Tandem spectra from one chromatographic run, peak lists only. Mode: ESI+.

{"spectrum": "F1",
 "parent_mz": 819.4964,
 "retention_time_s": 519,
 "ions": [[83.0885, 3], [118.0774, 4], [133.0847, 4], [163.0714, 4], [177.1111, 4], [184.0737, 6], [193.1228, 3], [275.0896, 4], [365.1357, 19], [366.1346, 4], [367.2424, 3], [389.2717, 3], [479.2590, 13], [481.2829, 7], [816.5651, 3], [817.4954, 3], [817.5460, 4], [819.4952, 100]]}

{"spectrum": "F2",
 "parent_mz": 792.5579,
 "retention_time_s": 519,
 "ions": [[124.9991, 13], [177.1165, 15], [184.0727, 94], [217.1048, 13], [229.2134, 31], [273.2418, 23], [337.1008, 93], [415.2525, 14], [479.2583, 84], [481.2814, 95], [482.2732, 22], [605.5490, 21], [635.3691, 17], [775.5302, 100], [776.5345, 43], [777.5446, 13], [789.4696, 17], [789.6068, 14]]}

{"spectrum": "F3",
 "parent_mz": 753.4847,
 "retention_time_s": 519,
 "ions": [[121.0992, 4], [133.0864, 5], [177.1157, 5], [184.0727, 15], [187.1281, 4], [218.9167, 5], [323.0824, 7], [367.1082, 8], [367.1364, 5], [381.2730, 6], [392.2943, 4], [401.2773, 5], [407.2451, 4], [436.2188, 11], [437.2165, 5], [580.3489, 5], [608.5210, 4], [753.4897, 100]]}

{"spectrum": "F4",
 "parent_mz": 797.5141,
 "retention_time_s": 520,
 "ions": [[135.1193, 4], [184.0731, 9], [217.1041, 4], [323.0903, 12], [337.1025, 19], [371.2196, 3], [401.2805, 4], [445.3037, 4], [481.2765, 41], [481.3561, 4], [482.2683, 4], [483.3852, 18], [484.3754, 4], [601.3111, 5], [602.3206, 3], [777.5405, 4], [795.5592, 4], [797.5126, 100]]}

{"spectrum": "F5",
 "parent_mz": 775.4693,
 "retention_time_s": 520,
 "ions": [[122.1082, 3], [135.0733, 3], [169.0253, 3], [184.0733, 17], [193.1458, 5], [209.1120, 3], [261.1798, 4], [337.0992, 4], [365.1366, 13], [429.2740, 3], [434.8699, 3], [435.2079, 8], [463.3481, 4], [569.9272, 4], [603.5381, 5], [719.4799, 3], [773.4736, 4], [775.4689, 100]]}

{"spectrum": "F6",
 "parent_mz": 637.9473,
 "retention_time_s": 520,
 "ions": [[115.0753, 44], [157.1243, 9], [185.1156, 10], [198.1338, 9], [231.1584, 10], [233.1723, 25], [249.1747, 13], [263.0592, 9], [325.1989, 100], [326.2028, 15], [327.2113, 12], [337.1038, 93], [338.1087, 33], [361.0999, 12], [369.2244, 9], [547.2977, 12], [621.3862, 9], [635.4004, 9]]}

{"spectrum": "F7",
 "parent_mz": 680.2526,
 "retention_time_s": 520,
 "ions": [[180.9875, 5], [337.1036, 44], [338.1053, 10], [365.1349, 100], [366.1360, 30], [367.1347, 4], [676.5102, 2], [677.4235, 4], [677.4655, 3]]}

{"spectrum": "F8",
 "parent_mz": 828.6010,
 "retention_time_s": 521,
 "ions": [[129.0308, 2], [133.0836, 11], [155.1015, 2], [175.0954, 2], [177.1117, 5], [184.0725, 2], [291.2700, 2], [309.2779, 100], [309.3266, 3], [310.2810, 20], [335.2960, 6], [353.3049, 3], [515.2677, 4], [589.2968, 3], [811.5795, 3], [828.6000, 10]]}

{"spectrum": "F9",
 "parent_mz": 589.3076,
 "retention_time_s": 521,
 "ions": [[143.0336, 27], [164.0550, 12], [171.0296, 30], [189.0425, 24], [209.0564, 100], [210.0558, 14], [233.0849, 12], [245.1010, 26], [265.1164, 60], [291.0439, 12], [295.1344, 11], [309.0571, 13], [379.2051, 39], [397.2193, 64], [398.2231, 13], [533.2405, 37], [587.4327, 27], [589.3104, 61]]}

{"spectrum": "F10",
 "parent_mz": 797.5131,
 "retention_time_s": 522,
 "ions": [[177.1099, 7], [184.0698, 15], [224.1690, 4], [306.1790, 4], [309.2779, 5], [323.0879, 10], [337.1029, 9], [367.1126, 4], [395.1564, 4], [437.2278, 5], [481.2701, 34], [482.2763, 6], [483.3723, 7], [507.2675, 5], [600.5533, 4], [776.5167, 5], [795.4949, 8], [797.5125, 100]]}

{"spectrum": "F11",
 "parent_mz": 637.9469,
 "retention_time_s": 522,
 "ions": [[89.0590, 5], [115.0736, 21], [117.0885, 4], [175.1300, 6], [177.1109, 6], [191.1268, 6], [231.1617, 10], [233.1745, 6], [290.2030, 9], [295.1478, 4], [311.1836, 5], [325.1959, 100], [326.1945, 12], [337.1038, 70], [338.1101, 8], [521.2495, 5], [635.4409, 5], [636.2745, 5]]}

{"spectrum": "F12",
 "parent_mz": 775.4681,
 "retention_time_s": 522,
 "ions": [[119.0874, 3], [131.0531, 3], [131.0750, 3], [138.1346, 4], [184.0727, 26], [247.2504, 4], [279.2518, 4], [337.1049, 14], [347.2614, 6], [365.1308, 5], [415.2379, 5], [507.2826, 4], [547.2934, 3], [771.4191, 4], [772.4991, 8], [773.3950, 6], [773.4711, 5], [775.4660, 100]]}

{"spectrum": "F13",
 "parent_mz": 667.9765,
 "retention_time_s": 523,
 "ions": [[99.0806, 14], [117.0897, 68], [149.0574, 21], [175.1310, 94], [215.1516, 18], [233.1728, 77], [283.2599, 16], [291.2175, 44], [325.1948, 70], [350.2520, 18], [365.1354, 100], [366.1394, 23], [367.2680, 16], [389.2567, 17], [425.3052, 14], [447.2878, 26], [665.4319, 88], [666.4359, 23]]}

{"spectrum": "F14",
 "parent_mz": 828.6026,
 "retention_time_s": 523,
 "ions": [[131.0707, 3], [133.0856, 6], [177.1135, 9], [184.0509, 3], [184.0708, 6], [211.1709, 3], [227.1298, 3], [291.2652, 8], [309.2783, 100], [310.2829, 14], [353.2998, 9], [466.3048, 4], [472.2137, 4], [515.2749, 5], [811.5726, 5], [826.4223, 4], [826.5128, 5], [828.5996, 10]]}

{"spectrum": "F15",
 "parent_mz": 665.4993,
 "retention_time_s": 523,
 "ions": [[115.0761, 20], [117.0917, 50], [149.0589, 17], [157.1204, 16], [175.1324, 100], [186.1216, 39], [233.1720, 37], [291.2130, 14], [325.1958, 63], [337.1085, 14], [349.2600, 14], [351.2286, 13], [365.1320, 59], [366.1365, 21], [389.2522, 17], [563.3698, 13], [621.4146, 20], [663.4316, 18]]}

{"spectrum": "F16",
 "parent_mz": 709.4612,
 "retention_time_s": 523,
 "ions": [[121.0985, 5], [161.1344, 5], [184.0814, 4], [185.1204, 5], [227.1266, 6], [245.2153, 4], [279.0537, 5], [323.0797, 4], [337.1002, 6], [365.1340, 100], [366.1323, 15], [367.1299, 4], [395.2396, 8], [401.2833, 9], [521.3504, 6], [706.4263, 5], [706.5018, 6], [709.4616, 62]]}

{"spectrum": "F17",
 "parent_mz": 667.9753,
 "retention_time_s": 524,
 "ions": [[117.0906, 100], [149.0595, 18], [157.1242, 15], [175.1324, 57], [176.1348, 19], [186.1232, 26], [233.1723, 59], [291.2158, 24], [325.1951, 34], [349.2550, 25], [365.1319, 69], [366.1415, 24], [367.2683, 18], [389.2506, 30], [447.2913, 26], [621.4139, 13], [665.4438, 35], [666.4353, 21]]}

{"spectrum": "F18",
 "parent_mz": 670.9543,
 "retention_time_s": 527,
 "ions": [[175.1338, 39], [186.1233, 35], [215.1446, 28], [233.1744, 32], [291.2156, 14], [325.1969, 25], [331.2135, 15], [365.1392, 14], [366.1372, 12], [387.2365, 12], [389.2510, 24], [447.2897, 41], [505.3384, 20], [551.3150, 11], [563.3675, 20], [621.4158, 15], [667.9728, 12], [670.9538, 100]]}

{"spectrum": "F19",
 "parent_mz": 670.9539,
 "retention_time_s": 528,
 "ions": [[117.0917, 41], [133.0865, 12], [175.1335, 27], [186.1229, 11], [187.0973, 18], [215.1415, 20], [233.1720, 20], [255.1541, 9], [291.2125, 20], [325.1991, 11], [331.2078, 14], [365.1330, 50], [366.1385, 9], [389.2468, 21], [447.2892, 21], [448.2973, 9], [505.3332, 15], [670.9553, 100]]}

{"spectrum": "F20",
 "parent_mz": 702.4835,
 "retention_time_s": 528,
 "ions": [[175.1289, 5], [184.0721, 38], [233.1698, 4], [234.1770, 3], [291.2253, 4], [309.2761, 4], [311.2820, 4], [339.2900, 12], [365.0626, 3], [365.1437, 5], [387.2446, 4], [447.2893, 6], [551.3169, 3], [609.3267, 4], [687.4745, 30], [688.4866, 8], [699.5420, 6], [702.4830, 100]]}

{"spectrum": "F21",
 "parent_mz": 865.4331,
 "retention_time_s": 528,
 "ions": [[129.0718, 3], [254.1363, 2], [275.2047, 3], [276.1997, 3], [277.2147, 4], [337.1042, 4], [352.1932, 3], [411.3530, 3], [415.3568, 3], [521.3542, 3], [551.2224, 3], [551.3167, 100], [552.3226, 29], [553.3264, 3], [849.5847, 3], [862.5814, 4], [863.5258, 24], [863.6265, 4]]}

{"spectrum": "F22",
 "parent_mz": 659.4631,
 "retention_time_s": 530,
 "ions": [[115.0766, 2], [233.1731, 4], [389.2495, 2], [643.4524, 5], [644.4466, 3], [657.4535, 100], [659.4565, 11]]}

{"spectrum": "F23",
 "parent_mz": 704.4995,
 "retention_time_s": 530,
 "ions": [[117.0845, 7], [131.0681, 7], [163.0751, 8], [175.1330, 8], [184.0719, 83], [185.1951, 6], [229.2115, 7], [339.2884, 15], [365.1331, 71], [366.1351, 7], [447.3012, 7], [505.3450, 7], [547.3164, 7], [621.4163, 8], [687.4806, 36], [688.4765, 11], [701.4789, 100], [702.4785, 57]]}

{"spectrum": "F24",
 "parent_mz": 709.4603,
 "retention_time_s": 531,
 "ions": [[184.0686, 5], [189.1089, 5], [193.1206, 5], [279.0548, 8], [295.2235, 7], [323.0807, 5], [325.1970, 7], [339.2491, 5], [357.2547, 17], [365.1339, 100], [366.1362, 31], [401.2893, 11], [437.2342, 5], [706.3655, 9], [706.4905, 5], [707.3779, 5], [707.4506, 7], [709.4610, 97]]}

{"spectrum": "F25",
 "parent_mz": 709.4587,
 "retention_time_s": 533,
 "ions": [[184.0737, 4], [189.1098, 5], [279.0565, 5], [323.0806, 9], [337.1029, 8], [357.2625, 7], [365.1342, 68], [366.1356, 10], [367.1464, 4], [401.2916, 7], [419.2061, 4], [523.3735, 5], [705.3756, 5], [706.3822, 12], [706.4745, 4], [707.3786, 7], [707.4819, 5], [709.4606, 100]]}

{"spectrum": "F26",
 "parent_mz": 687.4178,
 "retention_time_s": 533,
 "ions": [[90.9765, 3], [105.0335, 3], [133.0808, 3], [177.1220, 3], [227.1314, 3], [233.1699, 4], [327.2229, 3], [337.1080, 7], [349.0476, 3], [365.1413, 3], [379.2463, 3], [389.1741, 5], [481.2844, 3], [505.2863, 3], [649.2745, 3], [685.3065, 4], [685.4165, 4], [687.4174, 100]]}

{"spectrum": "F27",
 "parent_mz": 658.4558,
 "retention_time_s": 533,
 "ions": [[115.0740, 29], [118.0940, 17], [159.1200, 10], [163.0723, 19], [177.0863, 15], [177.1157, 14], [207.0258, 16], [275.0815, 9], [293.0313, 19], [347.1894, 9], [353.0900, 11], [378.2174, 9], [459.2707, 12], [553.3120, 11], [643.4411, 11], [643.4770, 10], [656.4918, 13], [658.4593, 100]]}

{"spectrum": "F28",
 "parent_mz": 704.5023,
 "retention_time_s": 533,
 "ions": [[176.1299, 5], [184.0724, 100], [185.0781, 5], [227.1290, 5], [233.1705, 8], [327.1881, 6], [337.1053, 14], [339.2849, 12], [365.1339, 51], [366.1397, 9], [481.1971, 6], [565.5146, 5], [687.4763, 63], [688.4926, 14], [689.4789, 5], [701.4742, 28], [702.4832, 16], [704.5009, 6]]}

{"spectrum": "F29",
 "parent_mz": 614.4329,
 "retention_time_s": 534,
 "ions": [[105.0722, 3], [173.0969, 6], [255.1220, 3], [267.0893, 3], [275.1996, 3], [309.2805, 5], [310.2790, 5], [311.2828, 3], [317.1736, 10], [318.1797, 3], [337.1016, 15], [374.2753, 3], [417.2298, 3], [599.4407, 3], [611.4186, 3], [611.5167, 3], [612.4307, 4], [614.4327, 100]]}

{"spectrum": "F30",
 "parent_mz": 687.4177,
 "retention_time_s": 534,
 "ions": [[117.0882, 4], [143.1060, 3], [151.1111, 2], [175.1250, 3], [221.0467, 3], [283.0847, 3], [289.1189, 2], [323.0748, 3], [337.1133, 2], [359.2063, 3], [507.3664, 5], [527.3326, 2], [640.4082, 3], [670.4668, 3], [684.4423, 2], [685.3530, 3], [685.4562, 9], [687.4223, 100]]}

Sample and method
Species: Homo sapiens
MS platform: maXis
Study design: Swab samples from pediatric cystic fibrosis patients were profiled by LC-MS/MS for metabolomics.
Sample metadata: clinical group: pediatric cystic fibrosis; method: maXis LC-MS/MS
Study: Pediatric CF samples
Tags: Cystic fibrosis, pediatric
